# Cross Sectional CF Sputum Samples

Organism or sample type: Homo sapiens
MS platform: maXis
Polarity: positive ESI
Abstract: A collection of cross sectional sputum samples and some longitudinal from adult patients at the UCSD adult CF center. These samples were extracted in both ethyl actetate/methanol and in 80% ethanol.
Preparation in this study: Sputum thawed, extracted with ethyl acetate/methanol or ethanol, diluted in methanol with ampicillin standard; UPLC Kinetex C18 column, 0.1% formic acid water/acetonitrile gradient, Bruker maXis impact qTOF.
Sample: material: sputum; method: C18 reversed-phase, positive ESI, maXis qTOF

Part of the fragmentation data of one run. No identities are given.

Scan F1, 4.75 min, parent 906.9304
158.021 [15.9]
169.133 [25.6]
258.111 [17.0]
373.152 [18.3]
425.275 [45.9]
426.288 [17.9]
458.246 [15.9]
486.234 [42.0]
487.245 [21.3]
654.376 [19.2]
655.361 [20.9]
672.855 [15.7]
682.359 [100.0]
683.360 [27.8]

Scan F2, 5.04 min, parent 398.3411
83.085 [9.4]
84.083 [9.0]
98.100 [9.4]
110.070 [8.3]
125.119 [9.6]
156.075 [10.1]
159.120 [8.5]
166.906 [8.8]
188.963 [9.1]
194.103 [8.6]
203.047 [10.5]
217.085 [11.2]
259.931 [11.6]
398.343 [100.0]

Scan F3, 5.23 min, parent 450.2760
102.058 [39.4]
129.100 [46.9]
140.079 [41.3]
157.132 [100.0]
171.856 [39.4]
179.057 [36.9]
181.090 [36.9]
200.143 [49.4]
203.050 [37.5]
215.139 [53.1]
276.121 [46.9]
288.192 [75.6]
394.331 [51.3]
395.159 [40.6]

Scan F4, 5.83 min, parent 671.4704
84.086 [15.4]
129.100 [69.2]
184.074 [18.5]
186.123 [100.0]
187.121 [18.3]
197.160 [19.2]
243.144 [21.8]
337.284 [13.7]
435.336 [16.3]
453.341 [17.2]
484.328 [17.2]
539.440 [14.5]
566.428 [47.1]
567.416 [17.9]

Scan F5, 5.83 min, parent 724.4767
84.077 [7.9]
118.914 [8.2]
120.081 [8.6]
128.087 [8.2]
139.048 [8.0]
259.109 [11.1]
288.290 [7.9]
297.201 [7.7]
356.124 [7.9]
420.803 [7.8]
437.196 [100.0]
438.199 [23.3]
455.297 [8.9]
543.000 [7.8]

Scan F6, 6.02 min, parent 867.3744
437.196 [8.1]
453.169 [100.0]
454.171 [27.5]
455.167 [12.4]
456.172 [4.7]

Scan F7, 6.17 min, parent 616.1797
175.139 [15.6]
263.234 [13.0]
283.019 [21.3]
337.277 [52.0]
339.248 [13.0]
357.051 [13.7]
382.903 [15.4]
403.954 [13.3]
427.304 [13.5]
457.239 [14.3]
516.144 [13.3]
557.165 [41.5]
558.160 [38.9]
616.175 [100.0]

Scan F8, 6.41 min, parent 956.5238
86.097 [6.4]
146.979 [4.9]
195.146 [5.0]
293.137 [5.2]
311.675 [5.0]
483.252 [25.6]
484.242 [8.1]
520.344 [8.5]
542.321 [100.0]
543.327 [40.7]
543.432 [6.1]
544.328 [7.5]
566.324 [7.4]
567.314 [7.3]

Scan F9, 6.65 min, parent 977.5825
313.271 [30.4]
314.280 [27.0]
339.284 [15.0]
340.291 [13.4]
393.269 [9.9]
436.284 [15.8]
454.293 [100.0]
455.299 [32.6]
498.255 [10.5]
509.256 [9.9]
518.329 [16.1]
524.293 [11.6]
526.289 [9.6]
568.331 [20.2]

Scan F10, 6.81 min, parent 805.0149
184.074 [12.2]
185.076 [10.8]
205.114 [12.1]
251.158 [10.8]
372.703 [10.9]
415.409 [12.1]
425.211 [9.3]
485.264 [14.1]
522.359 [14.4]
544.339 [100.0]
545.339 [33.8]
560.779 [11.8]
605.546 [9.6]
680.236 [10.4]

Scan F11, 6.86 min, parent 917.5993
104.107 [15.8]
339.291 [75.7]
340.292 [39.3]
438.298 [61.9]
439.300 [31.3]
460.280 [15.6]
462.308 [32.9]
480.310 [84.6]
481.310 [55.4]
482.268 [39.9]
482.364 [100.0]
483.367 [25.9]
544.338 [53.9]
545.346 [16.5]

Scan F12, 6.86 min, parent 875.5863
183.145 [9.4]
228.984 [8.9]
284.292 [14.0]
421.288 [11.1]
422.293 [9.2]
438.299 [100.0]
438.363 [10.5]
439.300 [14.6]
440.314 [24.7]
473.274 [10.9]
482.382 [12.8]
485.267 [12.3]
504.355 [10.4]
518.314 [9.9]

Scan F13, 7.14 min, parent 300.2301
95.952 [12.0]
109.108 [13.8]
117.141 [11.3]
130.065 [12.8]
153.072 [13.0]
159.067 [100.0]
168.072 [11.5]
172.073 [45.1]
184.068 [12.0]
185.076 [11.5]
186.090 [11.1]
188.109 [15.9]
190.966 [13.4]
300.229 [58.5]

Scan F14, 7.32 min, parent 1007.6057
207.061 [12.6]
281.122 [12.0]
450.773 [14.3]
464.311 [24.4]
481.801 [13.3]
482.323 [56.9]
482.910 [12.6]
483.327 [47.9]
485.132 [12.4]
504.301 [22.6]
524.372 [40.8]
526.289 [100.0]
527.292 [38.9]
528.308 [15.6]

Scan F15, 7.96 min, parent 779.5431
86.098 [11.3]
164.014 [9.0]
183.982 [10.5]
184.074 [34.1]
202.993 [9.3]
243.142 [9.5]
307.143 [9.2]
377.269 [28.4]
378.277 [12.9]
401.267 [100.0]
402.269 [38.1]
403.198 [9.3]
427.281 [55.1]
428.289 [26.8]

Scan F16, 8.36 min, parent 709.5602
146.982 [5.5]
184.074 [9.7]
353.267 [97.4]
354.269 [21.4]
355.292 [4.4]
379.283 [100.0]
380.285 [32.6]
381.285 [6.9]
528.482 [7.0]

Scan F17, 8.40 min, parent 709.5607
184.073 [9.9]
349.211 [14.0]
350.216 [9.5]
353.267 [100.0]
354.270 [14.9]
355.272 [5.7]
361.278 [4.3]
379.283 [60.1]
380.283 [20.4]
653.460 [4.5]

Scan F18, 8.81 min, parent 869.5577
180.139 [11.3]
184.073 [13.5]
198.092 [9.5]
258.766 [10.0]
337.107 [10.0]
362.965 [8.5]
467.217 [11.9]
553.256 [100.0]
554.257 [37.8]
554.370 [9.2]
555.224 [9.5]
625.749 [10.0]
750.524 [8.8]
866.525 [12.2]

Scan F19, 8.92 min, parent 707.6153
184.072 [31.9]
365.303 [100.0]
366.305 [21.1]
367.307 [6.0]
377.244 [19.4]
378.247 [5.0]

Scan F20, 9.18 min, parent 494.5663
85.101 [5.7]
99.121 [6.8]
111.117 [6.0]
150.977 [7.1]
161.128 [6.5]
242.284 [5.9]
270.280 [5.5]
270.311 [8.1]
283.129 [5.7]
343.063 [6.0]
363.185 [9.5]
408.687 [7.1]
410.767 [5.9]
494.571 [100.0]

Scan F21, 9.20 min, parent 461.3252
120.001 [10.2]
134.098 [10.8]
135.000 [11.7]
161.138 [11.7]
230.159 [10.2]
237.114 [11.9]
299.253 [19.3]
345.154 [10.9]
345.191 [12.2]
402.228 [11.5]
404.190 [13.3]
445.405 [10.2]
459.345 [12.8]
461.327 [100.0]

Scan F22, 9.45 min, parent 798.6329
86.097 [6.4]
121.107 [7.0]
161.969 [6.5]
184.071 [100.0]
185.075 [9.7]
195.003 [10.2]
245.830 [7.1]
462.266 [6.5]
536.405 [7.6]
591.529 [7.3]
743.452 [10.1]
794.613 [7.4]
795.599 [10.1]
796.622 [9.8]

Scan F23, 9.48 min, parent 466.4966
135.002 [17.5]
165.934 [14.9]
180.986 [9.8]
210.052 [11.3]
228.223 [16.0]
256.253 [12.0]
270.273 [15.3]
294.323 [11.5]
311.187 [13.1]
346.314 [11.7]
353.073 [10.6]
383.397 [12.6]
407.148 [10.0]
466.497 [100.0]

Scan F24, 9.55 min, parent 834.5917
80.946 [11.8]
184.072 [59.1]
185.080 [16.4]
236.238 [33.5]
264.265 [15.9]
265.270 [14.2]
474.467 [17.5]
475.488 [15.7]
492.472 [100.0]
493.481 [42.2]
494.486 [12.1]
778.518 [11.9]
816.575 [14.9]
834.587 [16.9]

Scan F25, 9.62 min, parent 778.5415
86.101 [26.7]
104.011 [14.4]
112.123 [15.2]
124.996 [14.6]
184.073 [100.0]
185.075 [15.2]
186.081 [23.9]
252.243 [17.4]
385.277 [17.4]
598.489 [18.2]
719.477 [16.8]
721.525 [15.8]
725.549 [14.8]
778.536 [14.0]

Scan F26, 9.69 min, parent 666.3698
99.044 [7.2]
147.111 [9.6]
244.999 [16.7]
279.117 [15.5]
335.182 [10.1]
377.079 [8.5]
453.124 [15.5]
509.184 [23.3]
510.197 [12.7]
565.248 [19.9]
621.312 [100.0]
622.315 [26.0]
623.317 [10.0]
624.313 [7.6]

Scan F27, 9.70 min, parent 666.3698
241.066 [17.1]
271.206 [20.5]
279.115 [27.5]
283.262 [20.2]
315.004 [17.1]
335.240 [18.9]
453.128 [20.2]
509.189 [41.2]
510.183 [35.0]
565.247 [19.4]
566.248 [31.1]
621.308 [100.0]
622.319 [30.1]
623.335 [17.6]

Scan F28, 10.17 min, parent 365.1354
139.130 [95.3]
156.135 [93.8]
163.056 [57.8]
184.892 [60.9]
184.968 [65.6]
209.128 [68.8]
231.057 [76.6]
253.146 [37.5]
271.139 [73.4]
310.111 [78.1]
340.159 [82.8]
340.354 [62.5]
346.170 [62.5]
351.177 [100.0]

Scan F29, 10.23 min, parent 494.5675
90.993 [5.6]
104.015 [6.2]
122.010 [5.8]
135.002 [7.6]
135.064 [5.6]
148.099 [5.6]
151.016 [5.8]
184.889 [8.5]
251.117 [5.7]
253.967 [6.1]
301.014 [7.3]
321.979 [5.6]
459.758 [7.1]
494.565 [100.0]

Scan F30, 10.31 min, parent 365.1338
90.971 [71.2]
105.023 [81.2]
171.155 [73.7]
177.064 [87.5]
199.192 [88.8]
213.108 [63.8]
226.947 [62.5]
228.054 [100.0]
239.103 [67.5]
272.985 [58.7]
282.015 [62.5]
322.199 [70.0]
324.325 [76.3]
363.252 [100.0]

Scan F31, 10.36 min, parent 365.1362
99.014 [100.0]
107.044 [70.5]
138.910 [64.1]
162.047 [79.5]
169.040 [83.3]
170.073 [74.4]
194.012 [80.8]
201.123 [70.5]
234.297 [85.9]
240.127 [71.8]
279.013 [66.7]
294.173 [65.4]
324.206 [71.8]
335.888 [76.9]

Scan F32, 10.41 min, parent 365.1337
90.977 [88.9]
96.909 [65.3]
142.153 [66.7]
145.097 [61.1]
158.024 [59.7]
160.087 [75.0]
162.047 [77.8]
184.895 [83.3]
189.046 [76.4]
219.144 [61.1]
240.148 [72.2]
240.952 [63.9]
284.294 [100.0]
306.130 [61.1]

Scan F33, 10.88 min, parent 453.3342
54.989 [10.3]
104.009 [8.7]
147.013 [11.3]
163.007 [23.6]
184.884 [13.9]
187.035 [100.0]
187.997 [9.1]
188.037 [8.7]
193.981 [10.4]
203.143 [9.4]
226.239 [10.6]
226.948 [14.0]
228.060 [8.9]
283.148 [10.1]

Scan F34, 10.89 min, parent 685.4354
82.949 [13.4]
173.145 [14.6]
176.063 [26.3]
177.136 [14.2]
233.023 [14.6]
244.168 [16.1]
296.009 [17.0]
315.183 [14.4]
383.992 [13.8]
387.283 [12.7]
397.890 [13.0]
520.320 [13.2]
553.352 [12.7]
685.439 [100.0]

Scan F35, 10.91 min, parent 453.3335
104.006 [14.1]
108.084 [15.4]
158.964 [14.3]
162.042 [11.9]
162.979 [13.8]
184.886 [12.1]
187.034 [100.0]
198.217 [16.9]
205.046 [13.4]
226.957 [14.1]
240.844 [14.1]
256.268 [13.6]
311.190 [12.1]
453.339 [14.7]

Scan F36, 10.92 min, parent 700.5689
86.096 [13.6]
115.078 [13.8]
175.955 [13.8]
184.072 [100.0]
210.885 [13.1]
216.912 [20.6]
225.880 [15.9]
226.936 [15.5]
253.279 [16.1]
264.273 [18.2]
275.002 [14.8]
308.971 [13.1]
395.303 [15.3]
520.492 [20.3]

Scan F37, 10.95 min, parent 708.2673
184.074 [14.6]
216.924 [11.4]
226.945 [19.5]
309.234 [12.6]
428.992 [13.3]
501.928 [13.3]
663.457 [20.1]
664.470 [15.1]
667.243 [100.0]
668.252 [41.9]
669.241 [56.9]
670.272 [21.5]
685.257 [13.9]
708.270 [50.7]

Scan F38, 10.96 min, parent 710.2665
465.059 [10.9]
495.276 [10.9]
551.346 [13.9]
651.205 [12.7]
653.209 [9.4]
663.463 [12.8]
664.454 [11.3]
667.244 [100.0]
668.252 [38.9]
669.237 [46.9]
669.321 [8.3]
670.241 [15.2]
685.267 [10.7]
687.252 [14.2]

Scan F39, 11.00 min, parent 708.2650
184.070 [9.1]
331.954 [10.0]
335.057 [10.5]
417.125 [8.7]
435.120 [8.6]
667.244 [100.0]
668.241 [47.1]
669.236 [63.4]
670.235 [15.2]
672.223 [8.7]
685.248 [34.5]
686.255 [8.8]
687.251 [10.5]
708.259 [13.7]

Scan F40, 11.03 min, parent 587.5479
96.921 [16.9]
104.100 [14.1]
115.001 [14.8]
190.017 [14.8]
203.894 [14.3]
216.916 [21.3]
240.979 [15.0]
258.846 [14.3]
279.271 [15.2]
295.893 [14.1]
296.957 [15.9]
341.213 [14.3]
347.765 [14.1]
587.549 [100.0]

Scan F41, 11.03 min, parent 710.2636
147.014 [11.1]
433.131 [13.7]
435.129 [14.4]
651.212 [11.9]
663.457 [13.1]
667.238 [100.0]
668.238 [42.0]
669.237 [75.6]
670.231 [25.1]
671.221 [13.9]
685.233 [17.4]
687.244 [16.3]
708.266 [15.9]
710.263 [13.9]

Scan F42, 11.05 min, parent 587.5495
82.945 [7.9]
103.092 [6.7]
135.004 [7.0]
158.964 [7.2]
162.047 [10.0]
197.952 [7.6]
208.884 [7.0]
213.146 [7.7]
226.944 [12.0]
230.979 [9.7]
312.043 [6.8]
386.943 [8.2]
585.486 [8.2]
587.550 [100.0]

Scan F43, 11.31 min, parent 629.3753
104.009 [15.1]
163.109 [16.1]
212.002 [14.2]
216.926 [22.1]
218.920 [14.9]
219.202 [15.9]
288.010 [14.4]
299.227 [17.1]
360.036 [17.6]
453.369 [16.8]
455.191 [17.1]
497.303 [17.8]
583.392 [16.3]
629.378 [100.0]

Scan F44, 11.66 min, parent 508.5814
80.953 [11.3]
89.061 [9.7]
158.966 [12.9]
178.977 [9.4]
181.082 [9.7]
218.922 [8.8]
283.172 [9.2]
316.066 [9.8]
328.900 [9.4]
333.992 [12.2]
383.230 [8.8]
385.182 [10.3]
497.913 [12.2]
508.583 [100.0]

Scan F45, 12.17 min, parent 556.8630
135.002 [50.0]
147.012 [50.8]
161.017 [52.4]
176.069 [52.4]
182.890 [52.4]
190.012 [100.0]
216.916 [63.9]
218.921 [69.7]
233.024 [63.9]
249.937 [52.4]
284.774 [52.4]
294.842 [51.7]
295.033 [50.8]
461.811 [49.2]

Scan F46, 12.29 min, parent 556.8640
104.009 [67.0]
124.086 [70.1]
152.963 [73.2]
158.963 [100.0]
161.090 [59.8]
168.031 [60.8]
176.065 [66.0]
199.132 [64.9]
216.924 [75.2]
218.924 [61.9]
226.954 [76.3]
294.979 [62.9]
351.944 [73.2]
363.198 [64.9]

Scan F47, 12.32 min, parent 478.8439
82.944 [48.1]
90.983 [51.1]
103.091 [64.1]
104.011 [45.0]
147.113 [48.9]
158.960 [43.5]
172.110 [48.9]
216.924 [80.9]
228.230 [100.0]
254.829 [43.5]
256.266 [67.9]
266.064 [53.4]
319.057 [44.3]
337.088 [48.9]

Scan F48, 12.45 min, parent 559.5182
104.013 [11.5]
147.012 [11.5]
158.964 [12.9]
162.995 [25.6]
179.971 [14.1]
184.889 [12.1]
216.924 [23.9]
226.953 [25.9]
248.888 [12.7]
339.105 [13.9]
375.267 [11.7]
460.205 [11.9]
544.066 [13.9]
559.523 [100.0]

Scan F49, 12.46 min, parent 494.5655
90.980 [20.4]
132.988 [19.5]
148.007 [20.8]
160.024 [20.4]
162.047 [20.8]
162.997 [39.9]
184.887 [26.5]
206.912 [19.8]
242.940 [21.7]
251.041 [20.1]
254.290 [24.9]
260.852 [17.9]
304.001 [19.8]
494.568 [100.0]

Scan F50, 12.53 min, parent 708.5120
208.890 [19.1]
226.953 [18.1]
233.026 [16.2]
298.970 [15.2]
495.276 [34.6]
551.332 [77.1]
552.340 [39.8]
553.333 [24.7]
607.392 [100.0]
608.396 [53.9]
640.496 [16.1]
663.455 [47.0]
664.459 [44.7]
665.457 [16.4]

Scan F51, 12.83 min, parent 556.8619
90.976 [81.3]
104.013 [65.0]
133.080 [47.1]
158.961 [74.0]
185.877 [48.0]
190.020 [48.8]
191.018 [58.5]
216.923 [100.0]
218.919 [83.7]
226.949 [90.2]
243.858 [49.6]
266.121 [63.4]
298.298 [47.1]
363.991 [49.6]

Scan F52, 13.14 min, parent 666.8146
90.977 [34.6]
135.004 [35.2]
141.946 [19.1]
147.011 [29.9]
158.962 [31.3]
174.938 [18.3]
176.064 [26.0]
200.949 [27.1]
206.897 [30.5]
226.951 [100.0]
274.882 [26.0]
298.040 [18.0]
357.865 [21.3]
663.455 [20.8]

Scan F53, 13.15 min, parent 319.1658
107.064 [14.5]
157.080 [10.7]
171.080 [10.3]
203.069 [10.9]
212.101 [16.9]
213.111 [40.3]
236.105 [10.7]
237.111 [13.2]
238.097 [24.5]
251.123 [10.7]
261.110 [18.0]
278.141 [23.4]
279.137 [13.2]
319.163 [100.0]

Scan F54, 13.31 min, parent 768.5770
135.110 [14.4]
146.978 [15.2]
184.072 [100.0]
184.117 [13.6]
198.974 [12.3]
303.880 [11.9]
332.340 [14.6]
359.937 [14.8]
363.283 [13.0]
433.837 [11.7]
546.706 [11.9]
603.838 [12.5]
709.510 [11.7]
737.579 [11.5]
